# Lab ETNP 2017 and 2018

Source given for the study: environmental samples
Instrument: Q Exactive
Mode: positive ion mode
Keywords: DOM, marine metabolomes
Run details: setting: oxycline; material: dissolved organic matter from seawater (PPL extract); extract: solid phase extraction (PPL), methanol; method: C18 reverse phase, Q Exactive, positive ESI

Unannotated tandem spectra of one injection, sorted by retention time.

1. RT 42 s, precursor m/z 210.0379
Ion m/z: 84.9598, 86.9560, 102.9702, 113.9635, 120.9809, 127.9793, 131.9737, 145.9664, 145.9903, 163.9767, 169.0112, 181.9866, 187.0218, 205.0327
Rel. Int.: 976, 37, 237, 73, 133, 65, 39, 47, 63, 115, 193, 54, 1000, 125

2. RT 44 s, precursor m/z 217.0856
Ion m/z: 80.9480, 84.9598, 93.9013, 122.0193, 134.9281, 143.9967, 152.9387, 155.0863, 157.0417, 161.9699, 162.0076, 170.9495, 199.0938, 217.0822
Rel. Int.: 132, 160, 58, 106, 136, 52, 762, 64, 188, 63, 201, 205, 92, 1000

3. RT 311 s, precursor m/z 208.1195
Ion m/z: 84.9599, 102.9703, 120.9809, 125.9863, 143.9969, 162.0074, 193.0960, 208.1193
Rel. Int.: 1000, 248, 155, 131, 452, 53, 35, 457

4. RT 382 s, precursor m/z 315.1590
Ion m/z: 121.0648, 123.0808, 147.0798, 173.0966, 209.1327, 213.1272, 237.1287, 251.1432, 255.1381, 269.1534, 273.1480, 279.1379, 297.1492, 315.1612
Rel. Int.: 1000, 153, 138, 149, 199, 151, 164, 185, 284, 304, 217, 189, 592, 817

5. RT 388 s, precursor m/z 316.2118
Ion m/z: 83.0856, 95.0492, 109.1012, 110.0601, 140.0709, 172.0972, 182.1541, 190.1074, 221.1179, 248.1483, 249.1122, 275.1275, 298.2051, 299.1478
Rel. Int.: 153, 114, 444, 171, 94, 157, 271, 1000, 96, 108, 105, 82, 187, 98

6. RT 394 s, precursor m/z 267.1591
Ion m/z: 107.0856, 119.0855, 121.1011, 133.1012, 145.1013, 161.0961, 161.1326, 187.1481, 203.1430, 209.1169, 221.1537, 231.1381, 249.1482, 267.1566
Rel. Int.: 369, 501, 366, 435, 713, 684, 468, 466, 409, 381, 471, 786, 1000, 844

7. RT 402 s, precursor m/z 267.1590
Ion m/z: 107.0856, 109.0649, 109.1011, 111.0441, 119.0855, 121.1012, 173.0961, 189.1275, 191.1068, 207.1379, 209.1169, 231.1378, 249.1482, 267.1569
Rel. Int.: 381, 501, 504, 788, 417, 557, 380, 545, 471, 389, 613, 495, 1000, 580

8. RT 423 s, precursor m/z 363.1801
Ion m/z: 84.0810, 109.0649, 119.0858, 145.1012, 159.0804, 159.1172, 285.1489, 299.1644, 327.1589, 327.1963, 345.1701, 345.2063, 346.1695, 363.1787
Rel. Int.: 117, 107, 129, 104, 140, 103, 117, 117, 149, 133, 289, 171, 129, 1000

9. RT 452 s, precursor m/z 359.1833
Ion m/z: 99.0805, 109.0645, 111.9722, 143.9427, 190.0986, 307.9048, 341.1343, 341.1746, 341.3469, 359.1833
Rel. Int.: 14, 19, 17, 16, 18, 16, 21, 18, 18, 1000

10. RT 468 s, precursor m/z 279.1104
Ion m/z: 80.9479, 149.0233, 201.0470, 219.0572, 264.0872, 279.1140
Rel. Int.: 30, 111, 27, 709, 93, 1000

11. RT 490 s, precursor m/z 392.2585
Ion m/z: 90.9768, 123.1166, 149.0233, 150.0267, 167.0341, 168.0374, 170.8619, 175.1346, 188.1434, 292.2061, 298.1798, 301.2033, 306.2450, 392.2589
Rel. Int.: 9, 7, 215, 114, 27, 10, 8, 7, 76, 24, 9, 17, 14, 1000

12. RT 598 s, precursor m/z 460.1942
Ion m/z: 337.1115, 355.1237, 373.1357, 391.1462, 396.1517, 409.1569, 414.1624
Rel. Int.: 44, 38, 408, 1000, 71, 155, 150

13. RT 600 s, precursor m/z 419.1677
Ion m/z: 123.0803, 337.1129, 355.1288, 373.1360, 391.1461, 396.1526, 404.4025, 409.1563, 414.1628
Rel. Int.: 40, 66, 34, 513, 1000, 82, 30, 167, 90

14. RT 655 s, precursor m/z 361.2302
Ion m/z: 114.0373, 155.0638, 361.2314
Rel. Int.: 114, 1000, 265

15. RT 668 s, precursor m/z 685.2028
Ion m/z: 91.0574, 167.0554, 225.0432, 226.0430, 239.0948, 240.0960, 285.0104, 299.0620, 355.0710, 356.0712, 359.0285, 360.0293, 429.0890, 430.0897
Rel. Int.: 1000, 408, 368, 151, 381, 154, 191, 178, 187, 214, 701, 759, 211, 395

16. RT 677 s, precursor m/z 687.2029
Ion m/z: 91.0574, 167.0555, 223.0636, 225.0429, 239.0952, 299.0620, 300.0623, 355.0699, 356.0706, 359.0288, 360.0291, 361.0266, 362.0266, 432.0879
Rel. Int.: 1000, 288, 230, 364, 239, 492, 413, 331, 381, 341, 436, 389, 292, 205

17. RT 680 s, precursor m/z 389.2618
Ion m/z: 114.0373, 140.0529, 183.0952, 389.2623
Rel. Int.: 129, 45, 1000, 380

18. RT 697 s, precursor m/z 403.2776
Ion m/z: 114.0377, 154.0690, 197.1107, 403.2776
Rel. Int.: 129, 76, 1000, 478

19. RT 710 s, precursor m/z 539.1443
Ion m/z: 91.0574, 167.0557, 223.0636, 224.0638, 225.0432, 226.0438, 281.2958, 282.2769, 283.2822, 284.2867, 299.0615, 300.0622, 300.3084, 419.9942
Rel. Int.: 102, 168, 672, 565, 399, 226, 188, 694, 688, 166, 745, 1000, 168, 106

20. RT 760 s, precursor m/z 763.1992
Ion m/z: 91.0574, 223.0638, 225.0432, 285.0090, 286.0093, 287.0063, 299.0616, 300.0621, 301.0599, 355.0700, 356.0706, 357.0682, 358.0693, 361.0269
Rel. Int.: 1000, 301, 234, 338, 228, 211, 443, 350, 325, 308, 495, 507, 340, 205

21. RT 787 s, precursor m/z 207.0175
Ion m/z: 115.9642, 116.9719, 133.9747, 156.9907, 165.9910, 184.0017
Rel. Int.: 1000, 80, 446, 121, 83, 137

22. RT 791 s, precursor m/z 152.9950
Ion m/z: 88.0044, 88.9525, 89.0021, 97.0097, 98.0074, 100.0145, 101.0112, 111.0203, 111.9684, 112.0180, 117.9596, 129.9791, 135.9702, 140.9756
Rel. Int.: 152, 181, 1000, 76, 523, 266, 109, 78, 769, 534, 322, 378, 188, 121

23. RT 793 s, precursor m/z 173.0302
Ion m/z: 90.9033, 99.0033, 122.0193, 131.9299, 132.0036, 145.0352, 149.9405, 150.0143, 173.0303
Rel. Int.: 65, 110, 630, 37, 136, 33, 157, 1000, 64
